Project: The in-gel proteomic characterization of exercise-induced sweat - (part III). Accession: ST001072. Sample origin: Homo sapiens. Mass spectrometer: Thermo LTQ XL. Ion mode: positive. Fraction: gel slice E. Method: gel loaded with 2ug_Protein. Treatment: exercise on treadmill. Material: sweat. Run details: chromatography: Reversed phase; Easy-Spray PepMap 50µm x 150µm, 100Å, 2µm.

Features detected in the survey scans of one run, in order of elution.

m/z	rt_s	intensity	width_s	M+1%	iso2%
737.334	1652	2.2e6	20	-	-
735.318	1652	7.9e5	26	-	-
974.444	1661	1.2e7	15	101	-
759.396	1661	5.2e6	25	40	-
487.746	1661	1.6e6	25	47	-
662.343	1661	9.7e5	25	32	-
380.202	1661	8.7e5	25	42	-
649.962	1661	7.5e5	19	-	-
531.303	1661	7.5e5	25	28	-
985.431	1661	6.6e5	19	106	-
993.413	1661	3.2e5	15	97	-
638.819	1667	2.7e6	21	70	-
761.427	1667	1.4e6	31	38	8
1276.631	1667	9.9e5	21	67	26
961.509	1667	7.2e5	25	46	8
1090.551	1667	4.8e5	16	62	16
578.302	1667	4.1e5	26	68	-
630.306	1667	3.1e5	21	39	-
766.379	1672	4.2e5	47	54	-
673.325	1678	3.3e5	17	-	-
733.352	1683	3.0e6	19	81	-
772.397	1683	2.7e6	19	14	-
1014.581	1683	7.2e5	19	54	-
1118.513	1683	6.4e5	19	59	19
507.794	1683	5.7e5	19	52	-
1300.600	1683	5.1e5	35	56	-
989.470	1683	4.0e5	19	-	-
1231.598	1683	3.6e5	19	53	-
1157.591	1683	3.3e5	24	102	-
1201.532	1683	3.2e5	19	-	-
650.802	1683	3.1e5	24	-	-
1755.153	1696	4.4e5	30	-	-
1170.773	1704	9.4e5	30	-	-
657.233	1704	8.0e5	36	24	-
1171.107	1704	6.5e5	30	-	-
604.821	1704	6.3e5	23	-	-
604.570	1704	4.3e5	23	-	-
1161.101	1704	3.8e5	30	-	-
1161.434	1704	3.2e5	30	-	-
730.383	1726	3.7e5	36	-	-
619.987	1733	6.4e5	21	90	-
645.826	1733	5.0e5	21	53	-
1052.483	1733	3.1e5	21	110	-
802.342	1747	4.9e5	23	90	-
593.825	1755	6.5e5	23	62	-
1321.871	1771	1.4e6	20	-	-
1321.537	1771	1.3e6	20	-	-
1370.556	1771	6.2e5	20	-	-
1370.223	1771	5.6e5	20	49	-
758.382	1777	3.1e7	34	86	-
676.846	1777	6.9e6	18	75	-
761.428	1777	3.1e6	26	42	9
472.214	1777	2.8e6	18	-	-
1515.757	1777	1.8e6	18	84	40
585.298	1777	1.6e6	18	21	-
961.509	1777	1.4e6	26	51	14
1090.552	1777	1.4e6	26	55	18
621.326	1777	1.2e6	18	-	-
769.372	1777	1.2e6	18	87	-
890.472	1777	1.0e6	26	47	-
555.255	1777	8.7e5	18	-	-
777.354	1777	7.7e5	18	-	-
565.308	1777	7.5e5	26	20	-
400.230	1777	7.3e5	18	-	-
755.335	1777	7.1e5	42	49	-
732.366	1777	6.6e5	18	-	-
426.213	1777	5.6e5	18	-	-
626.292	1777	5.2e5	42	-	-
1276.631	1777	4.0e5	30	96	-
780.363	1777	3.8e5	18	-	-
557.303	1777	3.7e5	18	-	-
602.321	1777	3.3e5	26	48	-
733.351	1783	1.2e6	22	89	-
1118.513	1783	3.2e5	22	58	-
974.484	1789	3.8e5	81	40	-
573.262	1793	3.7e7	19	-	-
859.390	1793	3.4e7	19	-	-
696.326	1793	9.2e6	19	77	-
777.858	1793	5.4e6	19	89	-
870.379	1793	1.9e6	25	-	-
928.439	1793	1.3e6	19	-	-
878.362	1793	1.3e6	25	88	-
871.867	1793	9.8e5	25	60	-
905.366	1793	8.7e5	13	-	-
574.933	1793	6.3e5	13	-	-
464.213	1793	5.5e5	30	-	-
1145.518	1793	5.5e5	13	-	-
861.896	1793	5.0e5	19	-	-
1392.650	1793	4.5e5	19	-	-
885.845	1793	4.3e5	25	-	-
567.586	1793	4.3e5	19	79	-
521.222	1793	3.8e5	13	-	-
391.197	1793	3.2e5	25	-	-
897.336	1793	3.2e5	32	83	-
409.227	1793	2.9e5	13	-	-
652.025	1797	4.4e5	14	102	-
881.371	1797	4.4e5	32	26	-
735.833	1807	5.3e6	19	71	-
1123.474	1807	1.0e6	19	54	-
994.432	1807	7.2e5	19	45	-
1236.559	1807	6.4e5	19	66	27
557.339	1807	5.8e5	23	-	-
1051.493	1807	5.2e5	19	85	-
865.389	1807	3.8e5	19	-	-
1472.663	1807	3.4e5	19	-	-
747.325	1807	3.1e5	19	-	-
577.933	1833	6.2e5	21	103	-
866.397	1833	4.9e5	21	103	-
740.359	1833	3.2e5	34	-	-
721.826	1856	1.1e6	30	72	-
740.359	1884	1.2e6	22	77	-
1236.565	1891	1.2e6	26	24	-
617.283	1895	2.4e7	26	69	-
960.445	1895	5.6e6	26	56	17
889.407	1895	2.5e6	26	48	15
350.134	1895	1.6e6	26	-	-
726.344	1895	1.4e6	26	37	-
464.249	1895	1.2e6	26	-	-
1074.532	1895	5.6e5	26	-	-
611.318	1895	5.2e5	26	-	-
624.290	1899	6.6e6	25	75	-
1247.575	1899	3.1e6	25	64	29
582.605	1899	4.5e5	14	85	-
359.174	1899	4.5e5	25	-	-
1127.539	1899	4.1e5	25	-	-
873.405	1899	3.9e5	14	80	-
966.443	1909	1.2e7	23	101	-
677.352	1909	1.3e6	18	70	-
968.947	1909	3.2e5	23	-	-
1418.234	1916	1.5e6	34	219	-
1064.428	1916	1.3e6	20	-	-
1064.178	1916	1.2e6	20	81	-
1064.929	1916	7.0e5	20	-	-
854.388	1916	4.0e5	35	78	-
629.075	1916	3.3e5	20	-	-
628.825	1916	3.1e5	26	-	-
1423.908	1930	4.3e5	37	25	60
1105.452	1938	2.6e6	30	13	-
1105.202	1938	2.3e6	30	91	-
1472.933	1938	2.0e6	30	215	-
657.233	1938	1.5e6	62	30	5
1105.954	1938	1.5e6	30	-	-
366.139	1938	7.7e5	72	14	-
693.281	1938	6.0e5	22	75	-
1882.285	1938	3.0e5	36	-	-
614.655	1952	3.9e5	21	78	-
1443.232	1952	3.5e5	36	-	-
626.771	1966	5.3e6	18	68	-
1252.537	1966	2.0e6	18	66	35
769.373	1978	1.6e6	20	-	-
779.421	1978	7.7e5	20	93	-
770.041	1978	5.5e5	20	-	-
668.360	1985	4.0e5	22	-	-
643.049	2000	1.1e6	21	-	-
1104.465	2000	4.2e5	21	-	-
738.039	2013	6.0e6	33	67	-
878.435	2013	9.3e5	25	-	-
779.366	2013	8.0e5	32	-	-
732.364	2013	4.8e5	33	-	-
733.354	2020	4.6e6	19	78	-
742.376	2020	3.6e6	25	111	-
991.519	2020	4.6e5	25	53	15
884.395	2025	3.6e5	20	-	-
747.382	2032	4.1e5	20	-	-
897.910	2039	4.7e6	22	96	-
777.387	2039	3.5e5	22	42	-
691.850	2054	6.5e5	23	81	-
1473.261	2054	6.3e5	30	198	-
1105.949	2054	4.6e5	37	-	-
1105.197	2054	3.1e5	37	202	-
657.233	2061	6.6e5	54	28	7
1228.234	2061	5.3e5	23	102	-
1228.485	2061	5.3e5	23	-	-
1228.986	2061	3.6e5	23	-	-
1269.759	2077	4.0e5	32	9	-
767.396	2117	7.8e5	19	-	-
970.969	2125	1.2e6	15	97	-
704.871	2128	1.0e8	30	79	-
1408.735	2128	4.7e7	16	81	35
1045.555	2128	1.0e7	22	54	18
944.507	2128	7.7e6	22	54	15
781.444	2128	5.8e6	22	42	10
668.360	2128	5.8e6	30	32	6
465.233	2128	4.3e6	22	21	-
1245.671	2128	4.0e6	22	68	25
1158.639	2128	3.9e6	22	67	24
505.297	2128	2.5e6	22	22	-
724.344	2128	2.2e6	36	13	-
1430.715	2128	2.1e6	22	-	-
404.249	2128	1.8e6	22	14	-
447.223	2128	1.8e6	22	26	-
695.866	2128	1.8e6	22	84	-
1409.236	2128	1.6e6	16	51	11
579.823	2128	1.4e6	22	64	-
364.186	2128	1.2e6	22	19	-
628.296	2128	1.2e6	22	35	-
610.286	2128	1.2e6	22	38	-
741.379	2128	1.1e6	22	42	-
378.202	2128	1.0e6	22	-	-
716.843	2128	1.0e6	35	-	-
726.851	2128	7.3e5	74	78	-
1446.681	2128	7.3e5	16	-	-
360.191	2128	6.3e5	22	-	-
1432.725	2128	6.2e5	22	-	-
600.301	2128	5.2e5	22	37	-
437.238	2128	5.2e5	22	-	-
1427.706	2128	3.8e5	16	120	79
1420.226	2128	3.6e5	30	94	26
614.333	2128	3.6e5	16	44	-
578.317	2128	3.5e5	22	35	-
1448.685	2128	3.4e5	16	42	-
723.369	2128	3.4e5	16	-	-
435.223	2128	3.4e5	22	-	-
1433.692	2128	3.2e5	16	83	-
1409.411	2128	3.1e5	22	-	-
971.068	2128	3.1e5	11	-	-
1409.059	2128	3.1e5	32	112	-
732.831	2128	3.1e5	35	46	-
623.840	2128	3.1e5	22	40	-
1027.544	2128	3.0e5	22	-	-
1429.211	2128	2.9e5	16	102	-
970.669	2128	2.9e5	11	-	-
541.264	2128	2.9e5	22	-	-
1227.659	2128	2.9e5	22	76	-
704.909	2132	5.0e5	28	-	-
731.326	2132	4.9e5	35	-	-
737.330	2132	4.1e5	35	79	-
1462.652	2132	3.6e5	22	-	-
895.948	2146	6.5e5	24	117	-
832.039	2153	7.1e5	21	122	-
801.157	2182	7.3e5	24	-	-
801.408	2182	4.8e5	24	-	-
800.656	2182	4.2e5	24	65	-
761.730	2190	1.2e6	23	142	-
1334.599	2190	6.0e5	23	-	-
1224.523	2226	6.5e5	23	67	-
612.764	2226	3.3e5	23	68	-
907.968	2242	9.3e5	23	95	-
797.159	2257	7.0e5	21	-	-
796.908	2257	6.6e5	37	-	-
796.657	2257	3.6e5	21	-	-
1111.029	2279	3.2e6	30	27	4
1111.530	2279	1.9e6	30	15	-
741.356	2279	7.7e5	30	-	-
762.393	2279	3.5e5	30	-	-
741.690	2279	3.3e5	30	-	-
961.660	2279	3.1e5	44	-	-
671.590	2286	7.1e5	37	-	-
671.841	2286	6.6e5	22	-	-
937.999	2308	1.7e6	22	-	-
839.443	2308	1.1e6	29	66	-
835.939	2308	7.8e5	37	55	-
839.192	2308	6.1e5	22	163	-
835.688	2308	5.5e5	37	131	-
652.338	2315	7.8e5	23	66	-
1108.540	2323	3.8e5	31	38	-
1110.033	2346	3.8e6	30	129	-
740.357	2346	2.3e6	30	125	-
1121.023	2346	4.4e5	30	116	-
831.941	2367	1.6e6	28	67	-
831.690	2367	9.6e5	28	160	-
899.971	2373	2.4e6	35	108	-
835.444	2373	2.0e6	27	72	-
835.694	2373	2.0e6	27	-	-
1023.055	2373	1.3e6	27	107	-
835.193	2373	1.1e6	27	65	-
778.908	2373	2.9e5	43	98	-
907.968	2380	7.2e5	23	93	-
839.940	2396	3.5e5	39	-	-
697.350	2420	4.5e5	24	69	-
832.439	2444	4.9e5	34	-	-
832.688	2444	3.6e5	34	-	-
1216.534	2457	2.5e7	27	69	31
608.770	2457	3.6e6	38	75	-
726.345	2457	1.8e6	38	58	26
1238.515	2457	1.3e6	15	67	-
889.409	2457	9.5e5	15	56	-
627.743	2457	7.6e5	19	63	-
1254.480	2457	5.6e5	19	63	-
606.222	2457	5.5e5	15	-	-
464.249	2457	5.2e5	15	-	-
620.262	2457	4.4e5	19	-	-
611.318	2457	4.4e5	15	-	-
620.748	2457	4.4e5	19	82	-
960.445	2457	4.3e5	15	-	-
875.429	2457	4.1e5	54	84	-
753.290	2457	3.9e5	19	45	-
491.194	2457	3.9e5	15	-	-
916.354	2457	3.7e5	15	-	-
836.441	2457	3.1e5	40	-	-
875.178	2457	3.1e5	22	160	-
350.134	2457	2.9e5	15	-	-
891.975	2462	1.5e8	18	106	-
1087.577	2462	3.5e7	18	60	21
770.911	2462	2.5e7	18	88	-
696.370	2462	1.2e7	18	-	-
1186.646	2462	7.4e6	18	64	-
597.302	2462	5.9e6	18	30	-
411.223	2462	3.9e6	18	-	-
1372.724	2462	3.1e6	18	-	-
665.366	2462	1.2e6	13	-	-
1782.941	2466	1.6e7	18	107	56
454.244	2466	7.2e6	18	-	-
355.176	2466	5.6e6	18	-	-
728.429	2466	5.2e6	18	36	-
902.963	2466	4.4e6	24	89	-
544.291	2466	2.2e6	18	61	-
594.984	2466	2.0e6	18	-	-
843.456	2466	1.8e6	18	42	-
910.946	2466	1.8e6	24	99	-
360.155	2466	1.4e6	18	-	-
990.524	2466	1.3e6	18	-	-
918.932	2466	9.7e5	19	65	-
364.718	2466	6.7e5	18	-	-
1804.921	2466	5.0e5	13	123	65
892.417	2466	4.9e5	37	-	-
904.950	2466	3.4e5	32	-	-
913.954	2470	7.0e5	37	110	-
921.937	2470	5.8e5	26	110	-
929.922	2470	4.3e5	32	92	-
879.428	2470	3.2e5	31	57	-
1354.788	2488	3.8e5	37	-	-
1354.620	2488	3.6e5	21	-	-
1625.543	2488	3.2e5	28	-	-
1552.516	2494	5.4e5	21	-	-
1552.115	2494	3.0e5	26	85	-
871.681	2514	2.3e7	23	8	-
871.431	2514	2.3e7	23	75	-
871.180	2514	1.1e7	23	85	2
544.291	2514	3.5e6	23	56	-
1198.067	2514	2.5e6	23	132	-
799.047	2514	2.0e6	23	137	-
1161.237	2514	1.4e6	23	199	-
1148.533	2514	1.3e6	23	114	-
1055.492	2514	1.1e6	16	121	-
990.524	2514	6.6e5	31	54	-
971.448	2514	4.1e5	24	142	-
766.023	2514	3.9e5	16	152	-
1134.040	2514	3.5e5	16	112	-
593.825	2514	3.0e5	23	77	-
1432.843	2525	1.2e6	27	-	-
1433.045	2525	1.1e6	33	10	-
1433.245	2525	9.1e5	33	-	-
1403.232	2525	7.7e5	42	-	-
1432.644	2525	7.3e5	21	-	-
1407.036	2525	5.8e5	63	-	-
1436.048	2525	5.7e5	43	-	-
1473.460	2525	5.1e5	38	-	-
1473.861	2525	4.0e5	25	-	-
1474.060	2525	3.5e5	46	-	-
1436.248	2525	3.5e5	59	-	-
1403.833	2533	1.7e6	42	10	-
1362.818	2533	9.8e5	43	-	-
1363.017	2533	9.7e5	43	-	-
1363.419	2533	9.6e5	20	-	-
1406.836	2533	7.5e5	50	-	-
1406.636	2533	5.9e5	59	-	-
1395.428	2533	5.5e5	43	22	-
1365.821	2533	5.4e5	43	-	-
1435.848	2533	4.7e5	33	-	-
1703.519	2533	4.4e5	20	-	-
1407.236	2533	4.3e5	59	-	-
1366.221	2533	4.0e5	33	-	-
1398.632	2533	3.8e5	20	-	-
1366.420	2533	3.2e5	97	-	-
1330.406	2539	9.3e5	27	-	-
1333.411	2539	7.2e5	27	-	-
1330.206	2539	7.0e5	19	96	-
1333.610	2539	6.9e5	52	-	-
1333.810	2539	5.9e5	43	-	-
1333.210	2539	5.8e5	27	54	-
1334.010	2539	5.1e5	52	-	-
1662.757	2539	5.0e5	19	104	-
1362.619	2539	4.8e5	27	105	-
1333.009	2539	3.4e5	19	-	-
905.063	2568	3.8e5	25	-	-
1334.407	2568	3.0e5	33	-	-
1403.423	2592	4.6e5	32	-	-
1404.631	2592	3.7e5	39	-	-
1331.607	2600	3.2e5	37	-	-
901.864	2616	5.2e5	21	-	-
902.065	2616	4.1e5	29	-	-
901.664	2616	4.0e5	29	-	-
902.265	2616	3.7e5	61	-	-
898.460	2629	6.1e5	27	-	-
1166.307	2629	3.3e5	32	-	-
1462.053	2637	1.4e6	36	8	-
1462.454	2637	1.1e6	49	-	-
1462.253	2637	1.0e6	50	-	-
1465.055	2637	9.6e5	36	-	-
1461.652	2637	9.1e5	36	72	-
1464.655	2637	7.4e5	26	36	-
1464.856	2637	7.2e5	36	-	-
1465.257	2637	6.2e5	26	-	-
1461.452	2637	5.3e5	26	-	-
1465.455	2637	4.7e5	57	-	-
1096.678	2637	4.2e5	37	-	-
366.139	2637	3.6e5	94	-	-
1125.489	2637	3.0e5	37	-	-
1461.852	2643	1.2e6	30	34	-
